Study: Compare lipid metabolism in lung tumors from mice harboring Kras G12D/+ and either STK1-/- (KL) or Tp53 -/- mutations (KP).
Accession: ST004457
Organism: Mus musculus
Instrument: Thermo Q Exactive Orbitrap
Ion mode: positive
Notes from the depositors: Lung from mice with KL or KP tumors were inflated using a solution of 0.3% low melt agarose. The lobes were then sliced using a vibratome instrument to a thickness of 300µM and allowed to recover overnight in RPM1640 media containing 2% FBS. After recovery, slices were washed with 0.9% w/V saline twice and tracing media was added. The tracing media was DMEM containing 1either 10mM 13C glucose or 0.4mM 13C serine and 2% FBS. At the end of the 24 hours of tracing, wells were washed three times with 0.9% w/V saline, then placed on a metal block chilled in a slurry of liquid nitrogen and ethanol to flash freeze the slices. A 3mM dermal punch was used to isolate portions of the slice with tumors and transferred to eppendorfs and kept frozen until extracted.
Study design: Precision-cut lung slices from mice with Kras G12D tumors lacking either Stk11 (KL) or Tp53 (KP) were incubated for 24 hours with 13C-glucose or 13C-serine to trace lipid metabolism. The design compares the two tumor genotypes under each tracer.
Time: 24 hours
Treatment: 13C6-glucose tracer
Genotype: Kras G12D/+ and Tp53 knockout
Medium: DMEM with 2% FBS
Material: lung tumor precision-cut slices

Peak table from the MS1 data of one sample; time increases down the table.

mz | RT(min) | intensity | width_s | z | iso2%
684.568 | 13.66 | 2.0e6 | 5 | 1 | -
863.770 | 13.66 | 1.7e6 | 3 | - | -
872.719 | 13.66 | 1.4e6 | 6 | - | -
863.746 | 13.66 | 9.9e5 | 5 | - | -
795.704 | 13.66 | 9.2e5 | 5 | - | -
927.763 | 13.66 | 8.8e5 | 15 | - | -
1528.354 | 13.66 | 6.9e5 | 4 | 1 | -
1292.219 | 13.67 | 2.7e6 | 6 | 1 | 51
1501.347 | 13.67 | 2.3e6 | 7 | 1 | 60
857.726 | 13.67 | 9.6e5 | 6 | - | -
648.554 | 13.67 | 9.0e5 | 5 | - | -
652.633 | 13.67 | 8.3e5 | 5 | - | -
910.778 | 13.67 | 8.0e5 | 23 | - | -
1479.365 | 13.68 | 1.0e6 | 7 | 1 | 61
596.533 | 13.68 | 9.9e5 | 8 | - | -
874.631 | 13.69 | 1.5e6 | 6 | - | -
535.508 | 13.70 | 2.6e6 | 9 | 1 | -
826.668 | 13.70 | 2.1e6 | 12 | - | -
864.837 | 13.70 | 1.7e6 | 26 | - | -
998.808 | 13.70 | 1.6e6 | 31 | - | -
982.786 | 13.70 | 7.2e5 | 12 | - | -
1076.789 | 13.70 | 6.9e5 | 7 | 1 | -
889.804 | 13.71 | 6.7e6 | 29 | 1 | -
845.673 | 13.71 | 6.6e6 | 8 | 1 | 28
640.623 | 13.71 | 5.0e6 | 6 | 1 | -
837.682 | 13.71 | 5.0e6 | 7 | 1 | -
1002.773 | 13.71 | 1.1e6 | 5 | 1 | -
855.799 | 13.71 | 1.1e6 | 9 | - | -
824.615 | 13.72 | 5.1e6 | 7 | 1 | -
932.806 | 13.72 | 5.0e6 | 23 | - | -
911.779 | 13.72 | 3.6e6 | 25 | 1 | 19
570.545 | 13.72 | 2.3e6 | 8 | 1 | -
553.519 | 13.72 | 2.3e6 | 10 | 1 | -
822.723 | 13.72 | 1.4e6 | 6 | - | -
875.635 | 13.72 | 8.9e5 | 5 | - | -
856.774 | 13.72 | 7.3e5 | 7 | - | -
824.730 | 13.72 | 6.7e5 | 6 | - | -
826.737 | 13.72 | 6.7e5 | 5 | - | -
823.666 | 13.73 | 2.9e6 | 6 | 1 | 18
805.700 | 13.73 | 1.8e6 | 14 | - | -
